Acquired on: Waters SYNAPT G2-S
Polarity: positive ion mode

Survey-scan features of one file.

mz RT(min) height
144.993 0.56 4.2e3
109.077 0.62 3.7e3
171.077 0.76 4.8e3
218.988 0.76 4.6e3
102.056 0.76 4.2e3
314.084 0.76 3.0e3
332.094 0.76 1.6e3
116.071 0.85 3.9e3
101.060 0.85 3.5e3
128.071 0.85 3.2e3
125.071 0.85 2.9e3
114.055 0.85 2.8e3
231.098 0.85 2.5e3
118.062 0.85 2.2e3
330.060 0.85 2.1e3
126.092 0.85 1.9e3
173.092 0.85 1.9e3
187.108 0.85 1.8e3
123.055 0.85 1.2e3
255.135 0.85 1.1e3
141.041 0.91 4.4e3
290.134 0.91 4.3e3
152.009 0.91 3.2e3
143.119 0.91 2.9e3
226.119 0.91 2.9e3
112.051 0.91 2.8e3
229.065 0.91 2.4e3
126.055 0.91 2.1e3
297.108 0.91 1.8e3
142.013 0.91 1.7e3
227.049 0.91 1.5e3
126.030 0.91 1.3e3
168.029 0.91 7.9e2
176.068 0.91 7.7e2
152.032 0.99 4.5e3
132.988 0.99 3.7e3
224.067 0.99 2.3e3
242.046 0.99 2.3e3
230.990 0.99 2.2e3
451.007 0.99 1.8e3
121.040 0.99 1.6e3
364.063 0.99 1.6e3
241.081 0.99 1.3e3
302.086 0.99 1.2e3
253.078 0.99 1.0e3
173.961 0.99 8.3e2
145.967 0.99 5.1e2
139.003 1.04 3.9e3
230.186 1.04 3.0e3
196.083 1.04 2.3e3
158.093 1.04 1.9e3
197.006 1.04 1.5e3
185.104 1.04 1.4e3
229.097 1.04 1.2e3
344.090 1.04 1.1e3
168.079 1.04 9.3e2
111.008 1.04 8.0e2
124.992 1.04 7.4e2
228.085 1.04 6.8e2
210.087 1.04 4.6e2
194.043 1.10 4.4e3
157.098 1.10 4.4e3
212.053 1.10 4.2e3
248.149 1.10 4.0e3
171.113 1.10 3.7e3
158.081 1.10 3.4e3
175.108 1.10 2.5e3
129.102 1.10 2.3e3
255.074 1.10 2.0e3
238.093 1.10 1.8e3
172.061 1.10 1.7e3
172.097 1.10 1.5e3
268.970 1.10 1.5e3
750.301 1.10 1.2e3
245.099 1.10 1.2e3
148.061 1.10 1.2e3
354.129 1.10 1.0e3
111.092 1.10 1.0e3
353.085 1.10 7.4e2
141.068 1.10 7.0e2
303.069 1.18 5.0e3
247.108 1.18 4.2e3
389.131 1.18 4.0e3
181.096 1.18 3.0e3
191.038 1.18 2.2e3
349.139 1.18 2.1e3
249.054 1.18 2.1e3
211.108 1.18 1.9e3
230.081 1.18 1.7e3
331.129 1.18 1.2e3
136.931 1.18 1.2e3
350.123 1.18 1.1e3
230.045 1.18 1.0e3
287.098 1.18 8.1e2
251.137 1.18 7.8e2
401.104 1.18 6.5e2
311.040 1.18 5.6e2
347.033 1.18 5.0e2
230.102 1.24 4.1e3
248.023 1.24 2.5e3
184.097 1.24 2.0e3
221.064 1.24 1.8e3
291.986 1.24 1.5e3
198.075 1.24 1.2e3
273.058 1.24 9.8e2
270.094 1.24 6.2e2
406.095 1.24 6.0e2
269.110 1.32 4.8e3
230.139 1.32 2.5e3
253.116 1.32 1.8e3
229.032 1.32 1.4e3
342.080 1.32 1.2e3
462.001 1.32 6.2e2
413.265 1.32 5.9e2
167.082 1.32 4.8e2
185.042 1.38 2.6e3
307.939 1.38 2.4e3
781.992 1.38 2.0e3
137.060 1.38 2.0e3
330.006 1.38 1.8e3
185.092 1.38 1.7e3
149.022 1.38 1.7e3
300.051 1.38 1.3e3
173.079 1.46 3.8e3
104.071 1.46 3.2e3
544.966 1.46 3.1e3
224.128 1.46 3.0e3
522.975 1.46 2.9e3
143.082 1.46 2.3e3
341.047 1.46 2.1e3
374.021 1.46 1.9e3
379.085 1.46 1.8e3
190.018 1.46 1.8e3
797.967 1.46 1.7e3
222.993 1.46 1.1e3
195.076 1.46 1.0e3
261.098 1.46 9.7e2
311.123 1.46 9.3e2
538.949 1.46 7.7e2
141.001 1.46 7.4e2
180.982 1.46 5.4e2
287.105 1.46 4.4e2
167.032 1.51 4.9e3
184.060 1.51 4.5e3
112.076 1.51 4.2e3
148.040 1.51 3.1e3
359.037 1.51 2.8e3
199.059 1.51 1.9e3
365.045 1.51 1.8e3
775.975 1.51 1.6e3
250.988 1.51 1.3e3
206.997 1.51 1.3e3
649.066 1.51 9.9e2
164.987 1.51 4.2e2
157.076 1.57 4.9e3
232.064 1.57 4.0e3
633.096 1.57 3.6e3
155.081 1.57 2.4e3
222.079 1.57 2.3e3
322.039 1.57 2.0e3
152.106 1.57 1.9e3
240.087 1.57 1.9e3
187.057 1.57 1.7e3
255.096 1.57 1.5e3
125.024 1.57 1.2e3
186.057 1.57 1.1e3
285.946 1.57 1.1e3
140.071 1.65 4.9e3
358.112 1.65 4.6e3
597.068 1.65 4.2e3
122.025 1.65 2.9e3
159.065 1.65 2.5e3
152.032 1.65 2.4e3
334.111 1.65 2.1e3
311.073 1.65 1.7e3
236.023 1.65 1.4e3
109.052 1.71 3.4e3
133.076 1.71 2.6e3
209.092 1.71 2.2e3
390.139 1.71 1.5e3
251.995 1.71 8.4e2
230.048 1.79 3.5e3
126.055 1.79 3.0e3
152.056 1.79 2.5e3
375.223 1.79 2.5e3
256.118 1.79 2.0e3
130.087 1.79 1.7e3
138.093 1.79 8.5e2
285.144 1.85 3.0e3
129.055 1.85 2.5e3
200.128 1.85 2.0e3
171.064 1.93 4.9e3
150.055 1.93 4.3e3
269.149 1.93 3.2e3
111.045 1.93 2.9e3
215.139 1.93 2.8e3
150.092 1.93 2.6e3
194.117 1.93 2.2e3
223.108 1.93 2.1e3
169.134 1.93 2.0e3
